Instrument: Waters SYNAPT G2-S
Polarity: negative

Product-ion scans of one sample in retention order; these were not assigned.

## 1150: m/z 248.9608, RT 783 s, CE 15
mz 205.124; I 100 | mz 204.948; I 84 | mz 203.021; I 81 | mz 101.946; I 61 | mz 188.068; I 61 | mz 97.916; I 58 | mz 161.075; I 52 | mz 182.044; I 48 | mz 112.982; I 45

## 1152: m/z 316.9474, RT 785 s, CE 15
mz 112.985; I 100 | mz 96.960; I 88 | mz 222.956; I 76 | mz 171.072; I 54 | mz 205.162; I 42 | mz 146.026; I 30

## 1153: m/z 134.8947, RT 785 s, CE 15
mz 99.927; I 100 | mz 109.041; I 65 | mz 134.893; I 62 | mz 100.924; I 53

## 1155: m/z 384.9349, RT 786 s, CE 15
mz 311.056; I 100 | mz 334.953; I 96 | mz 131.831; I 95 | mz 373.854; I 89 | mz 114.137; I 84 | mz 296.900; I 80 | mz 245.724; I 77 | mz 300.750; I 77 | mz 339.202; I 75 | mz 83.025; I 64 | mz 270.040; I 64 | mz 168.034; I 61 | mz 87.920; I 60 | mz 74.051; I 59

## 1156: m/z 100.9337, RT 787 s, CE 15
mz 99.926; I 100

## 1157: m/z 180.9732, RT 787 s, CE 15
mz 117.034; I 100

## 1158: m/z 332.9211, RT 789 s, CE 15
mz 112.985; I 100 | mz 265.046; I 71 | mz 253.024; I 65 | mz 289.083; I 38 | mz 255.233; I 32 | mz 175.111; I 23 | mz 278.849; I 23 | mz 266.051; I 22 | mz 116.929; I 19

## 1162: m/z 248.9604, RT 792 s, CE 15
mz 181.046; I 100 | mz 175.956; I 89 | mz 226.036; I 85 | mz 204.139; I 73

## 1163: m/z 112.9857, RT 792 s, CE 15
mz 99.925; I 100 | mz 100.039; I 55

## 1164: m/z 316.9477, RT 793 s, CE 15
mz 112.986; I 100 | mz 111.008; I 84 | mz 96.962; I 47 | mz 112.982; I 35 | mz 194.948; I 19

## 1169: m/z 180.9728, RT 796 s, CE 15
mz 119.051; I 100 | mz 95.014; I 60 | mz 119.047; I 28

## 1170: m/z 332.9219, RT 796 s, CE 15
mz 112.985; I 100 | mz 146.070; I 25 | mz 195.011; I 17 | mz 169.167; I 17 | mz 171.046; I 16 | mz 179.016; I 14 | mz 96.958; I 13 | mz 65.002; I 12 | mz 223.049; I 12 | mz 200.830; I 10 | mz 222.968; I 10
